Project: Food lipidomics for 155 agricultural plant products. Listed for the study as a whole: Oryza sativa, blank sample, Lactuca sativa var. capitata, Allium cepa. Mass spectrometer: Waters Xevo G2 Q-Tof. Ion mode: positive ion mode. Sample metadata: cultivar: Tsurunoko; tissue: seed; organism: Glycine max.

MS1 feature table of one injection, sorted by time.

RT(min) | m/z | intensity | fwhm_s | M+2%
0.60 | 251.187 | 7.5e2 | 4 | -
0.61 | 205.088 | 9.0e2 | 2 | -
0.61 | 121.103 | 6.7e2 | 3 | -
0.62 | 209.158 | 9.9e2 | 3 | -
0.62 | 239.134 | 8.6e2 | 3 | -
0.62 | 211.098 | 8.6e2 | 9 | -
0.62 | 237.152 | 5.6e2 | 5 | -
0.62 | 151.111 | 5.5e2 | 3 | -
0.62 | 223.132 | 5.4e2 | 4 | -
0.62 | 229.146 | 1.2e3 | 3 | -
0.62 | 271.194 | 7.4e2 | 3 | -
0.63 | 1070.576 | 6.3e2 | 2 | -
0.63 | 130.159 | 5.6e2 | 3 | -
0.64 | 146.980 | 1.2e3 | 2 | -
0.64 | 243.124 | 9.6e2 | 8 | -
0.64 | 139.056 | 9.3e2 | 2 | -
0.64 | 1039.546 | 8.1e2 | 1 | -
0.64 | 125.098 | 7.3e2 | 1 | -
0.64 | 271.154 | 6.5e2 | 3 | -
0.64 | 311.295 | 5.6e2 | 2 | -
0.64 | 213.111 | 1.5e3 | 2 | -
0.64 | 205.085 | 1.1e3 | 1 | -
0.64 | 269.144 | 8.7e2 | 2 | -
0.64 | 293.173 | 7.3e2 | 2 | -
0.64 | 327.009 | 6.6e2 | 8 | -
0.65 | 115.075 | 8.9e2 | 3 | -
0.65 | 245.140 | 7.7e2 | 2 | -
0.65 | 391.283 | 9.1e2 | 2 | -
0.65 | 213.115 | 1.1e3 | 2 | -
0.65 | 127.077 | 6.4e2 | 8 | -
0.65 | 275.197 | 5.8e2 | 2 | -
0.65 | 231.122 | 5.8e2 | 2 | -
0.65 | 185.113 | 5.8e2 | 3 | -
0.65 | 101.061 | 5.6e2 | 2 | -
0.66 | 188.958 | 1.3e3 | 8 | -
0.66 | 190.961 | 1.0e3 | 2 | -
0.66 | 230.143 | 5.5e2 | 2 | -
0.66 | 197.150 | 7.4e2 | 2 | -
0.67 | 146.982 | 1.9e3 | 7 | -
0.67 | 170.126 | 1.1e3 | 3 | -
0.67 | 195.121 | 6.9e2 | 5 | -
0.67 | 139.047 | 1.3e3 | 3 | -
0.67 | 151.099 | 6.5e2 | 3 | -
0.67 | 255.197 | 6.3e2 | 3 | -
0.68 | 139.052 | 1.2e3 | 6 | -
0.68 | 153.092 | 1.3e3 | 5 | -
0.68 | 141.089 | 8.6e2 | 2 | -
0.68 | 276.181 | 8.4e2 | 4 | -
0.68 | 269.173 | 1.1e3 | 4 | -
0.68 | 269.132 | 6.5e2 | 3 | -
0.68 | 225.147 | 6.4e2 | 3 | -
0.68 | 181.118 | 5.7e2 | 2 | -
0.68 | 153.130 | 5.6e2 | 2 | -
0.69 | 288.180 | 9.6e2 | 2 | -
0.69 | 227.164 | 9.3e2 | 2 | -
0.69 | 274.165 | 7.8e2 | 3 | -
0.69 | 269.245 | 7.3e2 | 3 | -
0.69 | 181.123 | 6.0e2 | 2 | -
0.70 | 271.149 | 5.6e2 | 3 | -
0.70 | 229.144 | 1.3e3 | 6 | -
0.70 | 195.108 | 9.1e2 | 2 | -
0.70 | 311.184 | 8.4e2 | 3 | -
0.70 | 119.088 | 6.6e2 | 2 | -
0.70 | 125.060 | 5.5e2 | 6 | -
0.70 | 211.101 | 5.5e2 | 2 | -
0.71 | 239.128 | 1.3e3 | 4 | -
0.71 | 171.149 | 1.1e3 | 11 | -
0.71 | 923.491 | 1.0e3 | 2 | -
0.71 | 228.199 | 8.6e2 | 1 | -
0.71 | 269.138 | 8.6e2 | 6 | -
0.71 | 246.169 | 8.4e2 | 10 | -
0.71 | 111.079 | 8.3e2 | 2 | -
0.71 | 129.099 | 7.6e2 | 3 | -
0.71 | 255.199 | 5.9e2 | 2 | -
0.71 | 230.145 | 5.6e2 | 3 | -
0.71 | 217.113 | 5.4e2 | 2 | -
0.71 | 241.143 | 1.0e3 | 3 | -
0.71 | 239.162 | 6.6e2 | 7 | -
0.71 | 157.087 | 1.2e3 | 5 | -
0.71 | 231.159 | 1.1e3 | 6 | -
0.71 | 295.188 | 1.1e3 | 4 | -
0.71 | 272.173 | 1.0e3 | 2 | -
0.71 | 295.219 | 6.9e2 | 1 | -
0.71 | 276.143 | 6.5e2 | 5 | -
0.71 | 251.155 | 5.4e2 | 3 | -
0.72 | 313.240 | 1.7e3 | 1 | -
0.72 | 167.109 | 1.1e3 | 2 | -
0.72 | 201.113 | 1.1e3 | 11 | -
0.72 | 225.111 | 9.9e2 | 5 | -
0.72 | 262.166 | 8.9e2 | 2 | -
0.72 | 318.188 | 8.6e2 | 3 | -
0.72 | 239.206 | 7.5e2 | 2 | -
0.72 | 293.208 | 6.6e2 | 4 | -
0.72 | 225.180 | 5.9e2 | 1 | -
0.72 | 262.163 | 9.8e2 | 5 | -
0.72 | 269.250 | 7.9e2 | 1 | -
0.73 | 113.059 | 7.1e2 | 3 | -
0.73 | 255.160 | 1.6e3 | 9 | -
0.73 | 283.157 | 6.8e2 | 4 | -
0.73 | 271.158 | 6.3e2 | 3 | -
0.74 | 253.177 | 8.4e2 | 3 | -
0.74 | 225.151 | 7.4e2 | 4 | -
0.74 | 197.155 | 6.7e2 | 5 | -
0.74 | 143.075 | 6.4e2 | 2 | -
0.74 | 167.104 | 8.8e2 | 2 | -
0.74 | 170.136 | 5.6e2 | 2 | -
0.74 | 195.141 | 5.6e2 | 5 | -
0.75 | 209.119 | 9.3e2 | 13 | -
0.75 | 271.191 | 7.0e2 | 5 | -
0.75 | 218.138 | 5.8e2 | 4 | -
0.75 | 139.075 | 7.9e2 | 4 | -
0.75 | 241.147 | 7.4e2 | 5 | -
0.75 | 111.081 | 7.0e2 | 3 | -
0.75 | 181.122 | 6.2e2 | 3 | -
0.75 | 243.121 | 5.4e2 | 3 | -
0.75 | 205.082 | 1.1e3 | 2 | -
0.75 | 391.283 | 8.2e2 | 8 | -
0.75 | 251.195 | 7.5e2 | 3 | -
0.76 | 171.103 | 1.2e3 | 15 | -
0.76 | 246.172 | 9.5e2 | 4 | -
0.76 | 227.201 | 7.9e2 | 4 | -
0.76 | 193.121 | 7.7e2 | 3 | -
0.76 | 215.125 | 7.6e2 | 2 | -
0.76 | 225.146 | 6.6e2 | 2 | -
0.76 | 103.953 | 5.5e2 | 4 | -
0.76 | 335.220 | 1.9e3 | 7 | -
0.76 | 260.150 | 1.3e3 | 4 | -
0.76 | 139.049 | 1.3e3 | 4 | -
0.76 | 213.111 | 1.3e3 | 6 | -
0.76 | 251.183 | 8.6e2 | 4 | -
0.76 | 193.146 | 7.2e2 | 3 | -
0.76 | 199.100 | 5.8e2 | 4 | -
0.76 | 297.242 | 5.7e2 | 1 | -
0.77 | 211.132 | 2.2e3 | 5 | -
0.77 | 277.215 | 2.0e3 | 7 | -
0.77 | 197.116 | 1.2e3 | 1 | -
0.77 | 225.113 | 8.6e2 | 2 | -
0.77 | 204.126 | 7.6e2 | 2 | -
0.77 | 129.128 | 7.2e2 | 2 | -
0.77 | 103.957 | 6.0e2 | 4 | -
0.77 | 295.225 | 1.8e3 | 6 | -
0.77 | 119.090 | 1.4e3 | 3 | -
0.77 | 267.152 | 9.1e2 | 2 | -
0.77 | 241.144 | 6.9e2 | 3 | -
0.78 | 167.108 | 1.1e3 | 5 | -
0.78 | 271.153 | 9.3e2 | 7 | -
0.78 | 329.002 | 5.9e2 | 1 | -
0.78 | 211.102 | 9.3e2 | 2 | -
0.78 | 199.169 | 9.1e2 | 3 | -
0.78 | 274.169 | 7.8e2 | 3 | -
0.78 | 293.196 | 7.3e2 | 1 | -
0.78 | 237.113 | 5.4e2 | 2 | -
0.78 | 165.092 | 7.2e2 | 8 | -
0.79 | 311.187 | 7.5e2 | 2 | -
0.79 | 141.095 | 6.1e2 | 4 | -
0.79 | 190.963 | 5.6e2 | 3 | -
0.79 | 276.148 | 5.4e2 | 4 | -
0.79 | 288.184 | 8.8e2 | 2 | -
0.79 | 285.170 | 7.7e2 | 3 | -
0.79 | 218.141 | 5.8e2 | 2 | -
0.80 | 253.140 | 1.3e3 | 2 | -
0.80 | 237.149 | 6.1e2 | 3 | -
0.80 | 185.079 | 6.0e2 | 2 | -
0.80 | 157.092 | 5.9e2 | 2 | -
0.80 | 304.179 | 5.7e2 | 2 | -
0.81 | 295.195 | 7.4e2 | 2 | -
0.81 | 225.187 | 6.8e2 | 1 | -
0.81 | 300.183 | 5.6e2 | 2 | -
0.81 | 228.197 | 1.4e3 | 7 | -
0.81 | 274.164 | 9.2e2 | 3 | -
0.81 | 244.153 | 9.1e2 | 2 | -
0.81 | 260.149 | 9.1e2 | 2 | -
0.81 | 187.101 | 7.7e2 | 2 | -
0.81 | 318.196 | 6.8e2 | 1 | -
0.81 | 249.147 | 6.7e2 | 2 | -
0.81 | 181.087 | 6.6e2 | 3 | -
0.81 | 243.120 | 6.5e2 | 7 | -
0.81 | 190.957 | 1.5e3 | 15 | -
0.81 | 225.110 | 8.0e2 | 4 | -
0.81 | 283.183 | 6.1e2 | 2 | -
0.81 | 109.099 | 5.8e2 | 2 | -
0.81 | 314.240 | 5.7e2 | 6 | -
0.81 | 343.294 | 5.4e2 | 3 | -
0.82 | 251.182 | 9.1e2 | 3 | -
0.82 | 217.107 | 7.8e2 | 3 | -
0.82 | 241.112 | 5.9e2 | 2 | -
0.82 | 197.120 | 1.3e3 | 4 | -
0.82 | 185.119 | 1.0e3 | 8 | -
0.83 | 313.234 | 1.9e3 | 2 | -
0.83 | 157.085 | 1.0e3 | 4 | -
0.83 | 258.130 | 7.1e2 | 2 | -
0.83 | 237.150 | 8.4e2 | 5 | -
0.83 | 262.160 | 8.2e2 | 3 | -
0.83 | 239.162 | 7.9e2 | 2 | -
0.83 | 165.089 | 5.7e2 | 4 | -
0.83 | 139.072 | 5.7e2 | 3 | -
0.83 | 171.131 | 5.6e2 | 4 | -
0.83 | 213.185 | 5.4e2 | 2 | -
0.83 | 156.110 | 5.4e2 | 2 | -
0.84 | 295.229 | 9.8e2 | 3 | -
